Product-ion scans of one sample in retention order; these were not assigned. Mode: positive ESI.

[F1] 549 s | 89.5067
{"peakList": [[55.9348,640],[56.9651,999],[57.9352,46],[72.9372,541],[87.0041,149]]}

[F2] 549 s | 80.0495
{"peakList": [[53.0026,676],[55.0182,59],[56.0761,52],[56.9652,999],[63.9980,310],[70.0863,46],[80.0494,678]]}

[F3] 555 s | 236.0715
{"peakList": [[56.9651,999],[73.9915,90],[196.1702,72],[213.9221,45],[231.9952,464],[236.0715,259]]}

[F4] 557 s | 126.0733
{"peakList": [[56.9651,999],[71.9520,109],[84.9597,943],[93.0367,113],[102.9703,349],[120.9809,225]]}

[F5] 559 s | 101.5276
{"peakList": [[56.9651,999],[79.0179,166],[88.0232,193]]}

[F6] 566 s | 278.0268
{"peakList": [[56.9651,999],[73.9913,56],[74.9754,60],[149.0232,49],[213.9841,61],[231.9952,742],[232.9977,56],[236.0716,283],[237.0750,42],[250.0058,888],[251.0096,62],[255.0110,184],[273.0218,121]]}

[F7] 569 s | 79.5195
{"peakList": [[53.0026,523],[53.0390,58],[55.0181,64],[56.9651,999],[61.0110,42],[63.9980,271]]}

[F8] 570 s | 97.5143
{"peakList": [[55.9347,140],[56.9651,999],[72.9372,171],[87.0040,73],[90.9477,94]]}

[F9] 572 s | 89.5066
{"peakList": [[55.9348,559],[56.9652,999],[72.9372,578],[87.0040,188]]}

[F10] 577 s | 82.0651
{"peakList": [[56.9651,999]]}

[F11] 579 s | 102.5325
{"peakList": [[56.9651,999],[79.0179,113],[88.0232,148]]}

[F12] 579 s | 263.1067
{"peakList": [[56.9651,999],[72.9598,62],[217.0748,581],[235.0854,545],[240.0910,81],[258.1009,41]]}

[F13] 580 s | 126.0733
{"peakList": [[55.0546,92],[56.9651,999],[71.9520,109],[84.9597,921],[93.0367,123],[102.9703,374],[120.9809,258]]}

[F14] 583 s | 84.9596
{"peakList": [[53.0026,113],[56.9651,999],[57.9314,42],[71.9522,42],[84.9598,230]]}

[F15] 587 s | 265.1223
{"peakList": [[56.9651,999],[71.9520,107],[136.0735,40],[219.0904,529],[220.0945,41],[237.1010,649],[238.1044,44],[242.1063,112],[260.1172,93]]}

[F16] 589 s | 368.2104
{"peakList": [[56.9651,999],[71.9520,59],[128.9858,84],[146.9967,71],[219.0905,525],[237.1010,687],[238.1044,66],[299.1240,56],[345.1947,187],[363.2056,617],[364.2079,91]]}

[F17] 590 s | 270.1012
{"peakList": [[55.0546,174],[56.9651,999],[71.9520,74],[84.9598,80],[93.0366,419],[97.0077,220],[99.0033,131],[126.0735,467],[151.0346,67],[219.0906,499],[237.1007,631],[247.0851,137],[248.1238,617],[265.0965,185]]}

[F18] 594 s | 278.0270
{"peakList": [[56.9651,999],[73.9915,68],[231.9951,630],[236.0717,266],[250.0057,912],[251.0086,60],[255.0108,153],[273.0221,118]]}

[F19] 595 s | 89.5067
{"peakList": [[55.9347,559],[56.9651,999],[72.9373,470],[87.0041,141]]}

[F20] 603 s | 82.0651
{"peakList": [[56.9651,999]]}

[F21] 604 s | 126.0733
{"peakList": [[56.9651,999],[71.9519,117],[84.9597,926],[93.0367,108],[102.9703,341],[120.9808,225]]}

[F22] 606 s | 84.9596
{"peakList": [[53.0027,103],[54.0602,47],[56.9651,999],[71.9521,90],[84.9597,357]]}

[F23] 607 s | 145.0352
{"peakList": [[56.9651,83],[62.9293,999],[84.9597,84],[88.0757,116],[97.0077,160],[121.9662,527],[122.0192,145]]}

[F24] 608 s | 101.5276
{"peakList": [[56.9651,999],[79.0179,135],[88.0231,174]]}

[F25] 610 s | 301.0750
{"peakList": [[52.8979,26],[56.9652,151],[58.0656,25],[70.9159,29],[79.9003,28],[86.1015,29],[166.9542,30],[184.0730,58],[235.2348,42],[301.0757,999]]}

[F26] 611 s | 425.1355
{"peakList": [[56.9651,49],[57.0864,14],[71.0730,43],[74.9255,18],[86.0965,90],[87.8714,19],[91.9190,18],[91.9243,38],[127.1001,20],[172.9521,40],[184.0723,28],[343.1939,115],[425.1362,999]]}

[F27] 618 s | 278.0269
{"peakList": [[56.9651,999],[57.0702,336],[73.9914,96],[149.0236,64],[179.1071,154],[213.9845,60],[231.9952,750],[235.1694,221],[236.0715,281],[236.1726,67],[250.0057,915],[251.0074,61],[255.0105,201],[273.0211,102]]}

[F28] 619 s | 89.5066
{"peakList": [[55.9348,685],[56.9651,999],[57.9352,50],[60.9578,41],[72.9371,687],[87.0042,171]]}

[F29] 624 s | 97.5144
{"peakList": [[55.9348,113],[56.9651,999],[72.9372,151],[87.0040,88],[90.9475,75]]}

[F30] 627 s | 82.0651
{"peakList": [[56.9651,999]]}

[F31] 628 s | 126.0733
{"peakList": [[56.9651,999],[71.9519,110],[84.9597,973],[93.0367,108],[102.9703,402],[120.9808,252]]}

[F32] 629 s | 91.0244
{"peakList": [[56.9651,999]]}

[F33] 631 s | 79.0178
{"peakList": [[53.0026,340],[54.2762,42],[55.6983,43],[56.9651,999],[60.5058,43],[61.0110,66],[62.7248,45],[63.9979,275],[70.8693,47],[74.9753,47],[76.5152,51],[79.0214,269]]}

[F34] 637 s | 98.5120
{"peakList": [[55.9347,111],[56.9651,999],[72.9374,115],[87.0043,79],[91.9248,78]]}

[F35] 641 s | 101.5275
{"peakList": [[56.9651,999],[79.0178,143],[88.0231,160]]}

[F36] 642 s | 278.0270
{"peakList": [[56.9651,999],[73.9914,90],[149.0231,61],[231.9951,697],[236.0717,238],[250.0058,897],[251.0095,68],[255.0113,139],[273.0225,104]]}

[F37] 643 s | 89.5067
{"peakList": [[55.9348,803],[56.9651,999],[57.9353,50],[72.9371,775],[87.0043,263]]}

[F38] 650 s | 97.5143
{"peakList": [[55.9348,110],[56.9651,999],[72.9371,131],[87.0041,73],[90.9476,81]]}

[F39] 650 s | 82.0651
{"peakList": [[56.9651,999]]}

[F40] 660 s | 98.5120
{"peakList": [[55.9347,117],[56.9651,999],[61.8938,66],[72.9372,145],[87.0041,66],[90.9475,72]]}

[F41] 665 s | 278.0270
{"peakList": [[56.9651,999],[73.9914,74],[231.9952,735],[236.0719,307],[250.0056,853],[255.0116,153],[273.0215,126]]}

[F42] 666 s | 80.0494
{"peakList": [[53.0026,804],[55.0633,63],[56.9651,659],[57.0016,64],[63.9980,83],[80.0496,999]]}

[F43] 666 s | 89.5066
{"peakList": [[55.9347,849],[56.9651,999],[57.9351,118],[71.9403,43],[72.9372,917],[87.0042,204]]}

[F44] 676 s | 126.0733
{"peakList": [[56.9651,999],[71.9519,119],[84.9597,870],[93.0367,127],[102.9703,365],[120.9808,255]]}

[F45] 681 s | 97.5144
{"peakList": [[55.9347,149],[56.9651,999],[72.9372,130],[87.0040,67],[90.9479,81]]}

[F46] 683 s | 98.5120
{"peakList": [[55.9349,118],[56.9651,999],[72.9372,103]]}

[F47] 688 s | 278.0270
{"peakList": [[56.9651,999],[73.9914,122],[149.0230,69],[213.9844,71],[231.9950,709],[236.0717,272],[250.0058,919],[255.0104,175],[273.0216,108]]}

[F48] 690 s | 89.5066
{"peakList": [[55.9347,579],[56.9651,999],[57.9351,105],[72.9373,674],[87.0040,194]]}

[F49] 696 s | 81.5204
{"peakList": [[56.9651,999]]}

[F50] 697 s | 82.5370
{"peakList": [[56.9651,999],[60.9580,50]]}

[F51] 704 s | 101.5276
{"peakList": [[56.9651,999],[79.0179,160],[88.0232,182]]}

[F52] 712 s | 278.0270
{"peakList": [[56.9651,999],[73.9916,87],[231.9954,815],[236.0717,255],[250.0059,917],[251.0095,41],[255.0112,126],[273.0216,123]]}

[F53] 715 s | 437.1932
{"peakList": [[56.9650,86],[63.0285,39],[65.0479,38],[71.0732,74],[86.0963,86],[91.9233,66],[98.1325,42],[98.9843,314],[184.0730,97],[373.2123,50],[437.1935,999]]}

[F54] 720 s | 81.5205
{"peakList": [[56.9651,999]]}

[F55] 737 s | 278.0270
{"peakList": [[56.9651,925],[57.0703,40],[73.9913,126],[149.0235,94],[167.0858,55],[231.9952,949],[232.9984,47],[236.0714,320],[237.0744,104],[250.0056,999],[251.0085,42],[251.0706,130],[255.0117,236],[273.0224,153]]}

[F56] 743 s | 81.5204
{"peakList": [[56.9651,999]]}

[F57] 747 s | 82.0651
{"peakList": [[56.9651,999]]}

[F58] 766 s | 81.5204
{"peakList": [[56.9651,999]]}

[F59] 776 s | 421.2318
{"peakList": [[56.9651,30],[71.0731,18],[86.0964,31],[98.9841,18],[141.0889,18],[146.9818,220],[184.0733,39],[203.0438,33],[221.0546,80],[321.1432,63],[322.1478,9],[339.2197,35],[421.2326,999]]}

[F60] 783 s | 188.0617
{"peakList": [[55.9347,844],[56.9651,999],[57.0702,650],[70.9580,161],[72.9371,670],[73.9912,82],[88.0213,82],[88.9682,82],[90.9477,507],[106.9045,421],[113.9634,95],[131.9740,167],[147.9308,82],[164.9844,870]]}

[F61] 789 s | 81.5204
{"peakList": [[53.0026,42],[56.9651,999]]}

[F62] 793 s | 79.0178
{"peakList": [[51.0233,68],[53.0026,999],[53.0389,66],[53.5867,49],[53.9980,82],[55.0183,133],[55.9346,59],[56.9651,376],[61.0110,98],[63.9980,497],[67.3938,44],[68.0421,46],[79.0212,629]]}

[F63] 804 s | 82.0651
{"peakList": [[56.9651,999]]}

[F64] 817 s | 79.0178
{"peakList": [[51.0233,48],[53.0026,999],[53.0391,118],[55.0182,122],[56.9651,178],[61.0109,92],[63.9980,718],[73.3557,46],[79.0214,609]]}

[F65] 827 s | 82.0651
{"peakList": [[56.9651,999]]}

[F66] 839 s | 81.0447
{"peakList": [[53.0026,129],[56.9651,999]]}

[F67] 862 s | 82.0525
{"peakList": [[53.0026,50],[56.9651,999],[67.5101,118],[76.5154,110]]}

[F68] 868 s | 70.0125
{"peakList": [[50.5330,131],[56.9651,999],[66.3439,148]]}

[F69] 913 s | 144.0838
{"peakList": [[62.9293,999],[88.0756,62],[103.9555,49],[121.9662,704],[144.0837,64]]}

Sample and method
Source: Homo sapiens
MS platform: Q Exactive
Sample: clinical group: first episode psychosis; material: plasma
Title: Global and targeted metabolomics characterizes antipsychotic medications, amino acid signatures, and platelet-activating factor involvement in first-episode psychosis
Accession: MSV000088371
